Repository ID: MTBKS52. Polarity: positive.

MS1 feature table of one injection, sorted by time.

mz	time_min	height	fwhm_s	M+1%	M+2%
119.057	12.73	4.1e0	8	-	-
474.325	12.74	1.3e1	4	-	-
140.995	12.75	3.9e1	5	-	-
241.889	12.75	3.6e1	4	-	-
126.970	12.75	1.7e1	6	-	-
139.990	12.76	5.1e1	12	-	-
108.018	12.76	1.4e1	3	-	-
175.034	12.77	6.1e0	4	-	-
102.505	12.78	5.1e0	3	-	-
111.522	12.79	5.9e1	2	-	-
114.030	12.79	1.2e1	4	-	-
108.961	12.79	8.1e0	4	-	-
110.522	12.80	8.5e0	4	-	-
115.962	12.81	1.2e1	3	-	-
109.517	12.81	6.1e0	5	-	-
512.472	12.81	4.1e0	4	-	-
145.968	12.82	2.1e1	3	-	-
200.989	12.82	7.1e0	4	-	-
110.018	12.84	7.7e1	14	-	-
143.963	12.84	6.2e1	6	-	-
111.524	12.84	5.9e1	3	-	-
100.508	12.84	5.4e1	14	-	-
140.958	12.84	3.5e1	6	-	-
473.340	12.84	2.6e1	4	-	-
145.944	12.84	1.9e1	3	-	-
100.011	12.84	1.5e1	10	-	-
141.959	12.85	7.8e1	5	-	-
429.317	12.85	4.3e1	8	-	-
101.071	12.86	2.5e1	8	-	-
144.993	12.86	1.8e1	3	-	-
101.511	12.86	1.4e1	3	-	-
243.880	12.87	2.6e1	5	-	-
128.950	12.88	1.2e1	6	-	-
108.019	12.89	1.5e1	4	-	-
354.923	12.89	9.1e0	3	-	-
108.964	12.89	8.8e0	4	-	-
231.941	12.89	8.1e0	3	-	-
111.520	12.89	5.6e1	3	-	-
112.518	12.89	3.6e1	12	-	-
101.012	12.89	1.1e1	7	-	-
124.960	12.90	1.2e1	3	-	-
224.990	12.91	2.4e1	5	-	-
158.008	12.91	1.6e1	5	-	-
145.956	12.92	2.5e1	4	-	-
126.971	12.93	1.2e1	4	-	-
185.991	12.93	1.2e1	4	-	-
114.014	12.93	1.2e1	6	-	-
188.001	12.93	1.0e1	5	-	-
195.995	12.94	4.0e1	3	-	-
140.996	12.94	3.6e1	5	-	-
142.984	12.94	2.6e1	4	-	-
137.971	12.94	1.7e1	6	-	-
172.986	12.94	1.7e1	3	-	-
130.966	12.94	1.7e1	4	-	-
100.024	12.94	1.1e1	4	-	-
112.522	12.95	3.3e1	3	-	-
241.883	12.95	2.9e1	10	-	-
144.987	12.95	1.6e1	6	-	-
313.880	12.95	9.7e0	4	-	-
140.988	12.98	3.5e1	3	-	-
111.523	12.99	7.5e1	8	-	-
143.959	12.99	6.2e1	3	-	-
102.036	13.00	1.1e1	3	-	-
128.947	13.00	9.1e0	6	-	-
139.990	13.00	6.0e1	11	-	-
141.964	13.01	7.8e1	5	-	-
124.961	13.01	1.1e1	3	-	-
172.975	13.02	1.1e1	5	-	-
108.023	13.03	1.7e1	4	-	-
895.482	13.03	1.5e1	4	-	-
110.519	13.03	1.3e1	6	-	-
385.285	13.05	2.9e1	4	-	-
100.507	13.06	6.1e1	9	-	-
112.516	13.06	3.9e1	8	-	-
144.986	13.06	1.9e1	7	-	-
271.884	13.06	7.1e0	4	-	-
171.983	13.07	7.6e0	5	-	-
119.019	13.08	1.2e1	4	-	-
153.998	13.08	7.1e0	5	-	-
143.960	13.09	5.6e1	4	-	-
183.965	13.09	2.0e1	6	-	-
111.519	13.10	6.7e1	6	-	-
165.987	13.10	3.9e1	5	-	-
341.268	13.10	3.0e1	4	-	-
100.010	13.10	1.9e1	6	-	-
139.982	13.11	3.6e1	6	-	-
110.540	13.11	6.2e0	6	-	-
101.021	13.12	5.4e0	4	-	-
100.511	13.14	5.8e1	13	-	-
113.017	13.14	4.4e1	18	-	-
172.983	13.16	1.7e1	5	-	-
560.518	13.16	7.1e0	4	-	-
114.016	13.21	1.2e1	6	-	-
154.970	13.22	7.1e1	9	-	-
165.989	13.22	3.8e1	4	-	-
186.973	13.23	8.0e1	6	-	-
100.008	13.23	1.6e1	4	-	-
113.012	13.24	4.1e1	4	-	-
112.520	13.25	4.7e1	14	-	-
141.002	13.25	3.5e1	4	-	-
660.639	13.25	4.1e0	4	-	-
101.073	13.26	2.8e1	6	-	-
117.963	13.26	1.2e1	4	-	-
225.987	13.27	7.1e0	4	-	-
109.023	13.27	5.8e0	4	-	-
284.911	13.28	2.5e1	4	-	-
147.964	13.28	7.4e0	4	-	-
101.520	13.28	6.1e0	5	-	-
102.039	13.28	5.1e0	4	-	-
139.989	13.28	6.0e1	10	-	-
113.020	13.28	4.5e1	4	-	-
145.959	13.30	2.2e1	5	-	-
531.367	13.31	1.6e1	4	-	-
540.459	13.31	5.0e0	5	-	-
188.962	13.33	1.0e1	6	-	-
144.981	13.34	2.4e1	6	-	-
113.522	13.34	7.1e0	5	-	-
245.898	13.35	1.2e1	6	-	-
548.537	13.35	1.2e1	4	-	-
158.965	13.36	5.7e1	6	-	-
158.013	13.36	7.1e0	5	-	-
179.007	13.37	9.1e0	4	-	-
113.970	13.38	2.5e1	7	-	-
100.013	13.38	2.2e1	7	-	-
141.962	13.39	7.3e1	4	-	-
145.955	13.39	1.9e1	5	-	-
139.015	13.39	1.0e1	4	-	-
564.511	13.39	7.1e0	5	-	-
109.020	13.39	5.1e0	4	-	-
102.027	13.40	9.1e0	5	-	-
285.912	13.41	9.3e0	4	-	-
165.986	13.42	4.4e1	11	-	-
100.007	13.42	1.8e1	4	-	-
114.015	13.42	1.6e1	2	-	-
552.522	13.42	9.1e0	5	-	-
113.019	13.45	4.1e1	6	-	-
108.022	13.45	1.9e1	8	-	-
140.989	13.47	4.0e1	4	-	-
590.551	13.47	8.7e0	4	-	-
142.997	13.48	2.2e1	5	-	-
424.407	13.48	7.1e0	4	-	-
113.016	13.49	4.2e1	7	-	-
112.519	13.50	5.2e1	7	-	-
195.998	13.50	3.6e1	5	-	-
101.511	13.50	1.0e1	4	-	-
140.948	13.53	2.2e1	6	-	-
110.021	13.54	5.7e1	2	-	-
146.989	13.54	1.2e1	4	-	-
196.995	13.55	1.3e1	3	-	-
150.004	13.58	8.1e0	3	-	-
108.017	13.59	1.3e1	4	-	-
145.965	13.60	2.7e1	4	-	-
130.963	13.60	1.4e1	5	-	-
112.517	13.61	3.8e1	9	-	-
115.965	13.61	1.5e1	3	-	-
113.013	13.61	3.8e1	7	-	-
146.983	13.62	1.1e1	5	-	-
357.271	13.62	5.7e0	5	-	-
141.965	13.63	6.7e1	3	-	-
138.987	13.63	1.3e1	3	-	-
562.510	13.63	1.2e1	8	-	-
538.514	13.64	1.0e1	5	-	-
630.585	13.64	6.1e0	4	-	-
139.991	13.65	8.0e1	9	-	-
154.972	13.66	6.1e1	5	-	-
111.522	13.66	7.7e1	38	-	-
153.967	13.66	2.0e1	2	-	-
195.994	13.67	3.5e1	8	-	-
224.996	13.68	2.4e1	4	-	-
274.896	13.69	1.7e1	4	-	-
143.961	13.70	7.7e1	16	-	-
449.385	13.70	9.1e0	4	-	-
110.019	13.71	7.0e1	12	-	-
536.504	13.71	1.4e1	4	-	-
522.496	13.71	1.2e1	5	-	-
100.510	13.72	6.7e1	22	-	-
141.969	13.73	7.4e1	8	-	-
142.983	13.73	2.1e1	3	-	-
101.010	13.73	1.2e1	7	-	-
112.514	13.74	4.1e1	6	-	-
165.985	13.74	4.0e1	8	-	-
145.958	13.74	3.1e1	5	-	-
313.907	13.74	1.8e1	3	-	-
582.576	13.74	9.4e0	5	-	-
594.578	13.75	1.0e1	7	-	-
510.523	13.76	2.0e1	5	-	-
110.016	13.79	6.3e1	4	-	-
119.010	13.79	9.1e0	4	-	-
588.574	13.80	1.3e1	4	-	-
606.629	13.80	1.2e1	4	-	-
143.963	13.81	7.3e1	6	-	-
126.970	13.81	1.3e1	6	-	-
592.652	13.81	9.8e0	3	-	-
154.973	13.82	6.0e1	6	-	-
611.630	13.82	6.1e0	5	-	-
570.531	13.83	1.1e1	4	-	-
612.659	13.83	1.0e1	3	-	-
439.392	13.83	5.1e0	3	-	-
112.517	13.84	4.7e1	14	-	-
101.072	13.84	3.7e1	11	-	-
153.956	13.84	2.0e1	6	-	-
291.882	13.85	1.5e1	4	-	-
187.987	13.85	1.1e1	5	-	-
158.967	13.86	4.2e1	20	-	-
113.964	13.86	1.6e1	6	-	-
185.981	13.87	1.5e1	2	-	-
102.032	13.87	7.1e0	4	-	-
341.261	13.88	1.4e1	3	-	-
119.012	13.88	7.1e0	3	-	-
141.954	13.88	3.8e1	8	-	-
113.017	13.89	5.3e1	20	-	-
154.967	13.90	4.7e1	4	-	-
100.013	13.90	2.0e1	4	-	-
594.571	13.91	1.5e1	8	-	-
355.272	13.92	2.4e1	5	-	-
155.964	13.92	1.3e1	4	-	-
110.020	13.93	6.1e1	9	-	-
140.956	13.94	2.4e1	5	-	-
450.396	13.94	1.5e1	3	-	-
313.906	13.94	1.5e1	3	-	-
101.072	13.95	3.7e1	4	-	-
580.573	13.95	2.2e1	5	-	-
490.439	13.95	2.0e1	4	-	-
101.015	13.95	7.1e0	3	-	-
102.088	13.95	5.1e0	7	-	-
466.446	13.96	1.9e1	5	-	-
141.000	13.99	5.5e1	6	-	-
354.925	13.99	1.8e1	5	-	-
508.490	13.99	1.7e1	3	-	-
111.522	13.99	8.4e1	33	-	-
154.973	13.99	5.2e1	8	-	-
115.965	13.99	1.7e1	6	-	-
546.482	13.99	1.1e1	5	-	-
143.961	14.00	7.4e1	10	-	-
100.015	14.00	2.4e1	5	-	-
568.579	14.00	1.4e1	4	-	-
612.611	14.00	8.1e0	3	-	-
355.277	14.01	2.9e1	3	-	-
548.518	14.01	2.5e1	5	-	-
140.996	14.03	4.9e1	7	-	-
108.021	14.03	1.3e1	6	-	-
114.015	14.03	1.0e1	3	-	-
140.952	14.04	1.5e1	5	-	-
113.014	14.04	4.8e1	3	-	-
125.961	14.05	1.1e1	7	-	-
341.266	14.09	1.3e1	6	-	-
476.411	14.10	1.4e1	3	-	-
113.017	14.10	4.8e1	4	-	-
101.504	14.10	8.1e0	4	-	-
100.009	14.11	2.2e1	4	-	-
566.537	14.11	1.8e1	4	-	-
650.592	14.12	7.6e0	3	-	-
547.508	14.13	5.7e0	5	-	-
143.965	14.14	7.1e1	6	-	-
313.910	14.15	2.0e1	4	-	-
101.069	14.16	4.0e1	5	-	-
100.015	14.16	1.9e1	6	-	-
630.604	14.16	1.4e1	4	-	-
284.909	14.17	2.8e1	5	-	-
101.507	14.18	8.7e0	4	-	-
564.523	14.19	2.7e1	4	-	-
582.557	14.19	2.1e1	4	-	-
384.685	14.20	1.4e1	4	-	-
113.018	14.21	4.3e1	6	-	-
286.928	14.21	1.4e1	6	-	-
354.924	14.21	1.8e1	7	-	-
734.442	14.22	2.8e1	3	-	-
538.504	14.22	1.5e1	3	-	-
153.971	14.22	1.2e1	6	-	-
313.943	14.22	1.2e1	4	-	-
286.888	14.22	1.1e1	4	-	-
110.016	14.23	4.5e1	4	-	-
112.519	14.23	4.3e1	17	-	-
145.958	14.23	3.2e1	8	-	-
140.999	14.24	5.0e1	7	-	-
183.962	14.24	2.0e1	5	-	-
594.567	14.25	2.0e1	8	-	-
662.641	14.25	1.4e1	5	-	-
733.443	14.26	7.6e1	7	-	-
110.020	14.26	6.0e1	26	-	-
101.073	14.26	3.8e1	5	-	-
604.547	14.26	1.2e1	6	-	-
154.973	14.26	3.9e1	3	-	-
751.537	14.27	1.2e1	5	-	-
140.995	14.28	5.5e1	8	-	-
115.962	14.28	1.3e1	4	-	-
506.422	14.28	1.0e1	4	-	-
137.966	14.28	9.4e0	3	-	-
100.510	14.29	7.1e1	37	-	-
143.957	14.30	5.9e1	4	-	-
594.557	14.30	2.2e1	4	-	-
648.647	14.31	1.5e1	4	-	-
480.457	14.32	2.9e1	10	-	-
660.639	14.32	1.7e1	7	-	-
676.672	14.32	1.2e1	4	-	-
139.988	14.33	5.8e1	12	-	-
225.000	14.33	2.8e1	6	-	-
466.465	14.33	2.5e1	5	-	-
183.961	14.34	2.1e1	5	-	-
579.571	14.34	1.6e1	4	-	-
142.989	14.35	3.4e1	10	-	-
656.637	14.35	1.0e1	5	-	-
576.535	14.37	2.9e1	5	-	-
622.636	14.37	2.3e1	4	-	-
111.523	14.37	6.9e1	6	-	-
537.499	14.37	1.1e1	7	-	-
313.890	14.38	2.4e1	5	-	-
482.457	14.39	3.0e1	6	-	-
186.981	14.40	8.6e1	6	-	-
143.963	14.42	7.1e1	3	-	-
546.522	14.42	1.4e1	3	-	-
256.919	14.43	1.6e1	5	-	-
607.648	14.43	1.1e1	5	-	-
580.559	14.43	3.9e1	4	-	-
686.613	14.43	8.1e0	3	-	-
141.000	14.44	5.8e1	6	-	-
100.010	14.44	1.8e1	5	-	-
101.013	14.44	1.4e1	4	-	-
158.960	14.45	3.2e1	6	-	-
140.950	14.45	1.1e1	5	-	-
187.977	14.46	9.1e0	4	-	-
566.546	14.48	3.5e1	4	-	-
139.990	14.48	6.2e1	7	-	-
543.491	14.48	9.0e0	4	-	-
476.435	14.49	1.7e1	5	-	-
511.453	14.49	8.1e0	4	-	-
101.071	14.52	4.3e1	16	-	-
490.452	14.53	1.6e1	5	-	-
675.643	14.53	1.3e1	4	-	-
519.458	14.53	1.1e1	6	-	-
186.977	14.54	8.3e1	5	-	-
100.014	14.54	1.7e1	3	-	-
526.522	14.55	2.9e1	5	-	-
465.394	14.56	8.8e0	3	-	-
313.895	14.57	1.6e1	5	-	-
692.704	14.57	1.4e1	5	-	-
101.066	14.58	2.9e1	6	-	-
438.423	14.59	1.5e1	4	-	-
502.410	14.59	9.8e0	5	-	-
659.608	14.59	9.1e0	4	-	-
504.472	14.60	3.3e1	5	-	-
584.541	14.60	3.0e1	4	-	-
355.284	14.60	2.1e1	5	-	-
550.520	14.64	4.7e1	4	-	-
576.542	14.65	4.5e1	12	-	-
480.441	14.65	3.5e1	5	-	-
519.441	14.65	1.3e1	4	-	-
139.989	14.65	6.6e1	6	-	-
606.576	14.65	4.7e1	4	-	-
570.495	14.65	1.7e1	3	-	-
616.590	14.66	3.8e1	3	-	-
560.518	14.66	2.8e1	5	-	-
143.005	14.67	1.0e1	4	-	-
140.997	14.68	5.8e1	12	-	-
113.017	14.68	4.9e1	8	-	-
646.641	14.68	3.2e1	7	-	-
438.415	14.68	7.1e0	5	-	-
143.958	14.69	6.3e1	6	-	-
532.486	14.69	3.9e1	5	-	-
154.973	14.70	2.7e1	6	-	-
678.656	14.70	1.7e1	6	-	-
183.959	14.70	1.4e1	4	-	-
480.456	14.71	4.5e1	4	-	-
243.878	14.71	4.4e1	10	-	-
603.596	14.71	1.7e1	5	-	-
526.522	14.72	3.1e1	4	-	-
354.943	14.72	1.4e1	4	-	-
482.474	14.73	4.5e1	4	-	-
591.556	14.73	2.2e1	6	-	-
465.410	14.73	1.3e1	3	-	-
113.014	14.74	4.1e1	2	-	-
637.606	14.74	2.1e1	3	-	-
141.965	14.75	6.7e1	3	-	-
536.519	14.75	5.4e1	8	-	-
608.609	14.75	5.3e1	5	-	-
510.500	14.75	4.9e1	6	-	-
145.957	14.75	4.3e1	5	-	-
586.523	14.75	2.4e1	4	-	-
147.951	14.75	6.5e0	5	-	-
241.859	14.76	1.1e1	5	-	-
494.464	14.76	5.7e1	10	-	-
574.526	14.76	4.2e1	6	-	-
456.456	14.76	2.1e1	6	-	-
548.517	14.77	5.7e1	4	-	-
578.544	14.77	5.6e1	7	-	-
100.009	14.77	2.0e1	8	-	-
692.670	14.77	1.9e1	4	-	-
540.541	14.78	5.0e1	4	-	-
156.990	14.78	8.5e0	5	-	-
582.561	14.79	3.7e1	4	-	-
113.967	14.79	1.2e1	4	-	-
110.018	14.80	4.9e1	10	-	-
143.962	14.81	7.9e1	7	-	-
620.626	14.81	4.5e1	4	-	-
526.530	14.81	4.0e1	3	-	-
600.522	14.81	2.7e1	4	-	-
495.469	14.81	2.6e1	5	-	-
672.635	14.81	2.5e1	4	-	-
505.434	14.81	1.4e1	3	-	-
524.517	14.81	6.9e1	5	-	-
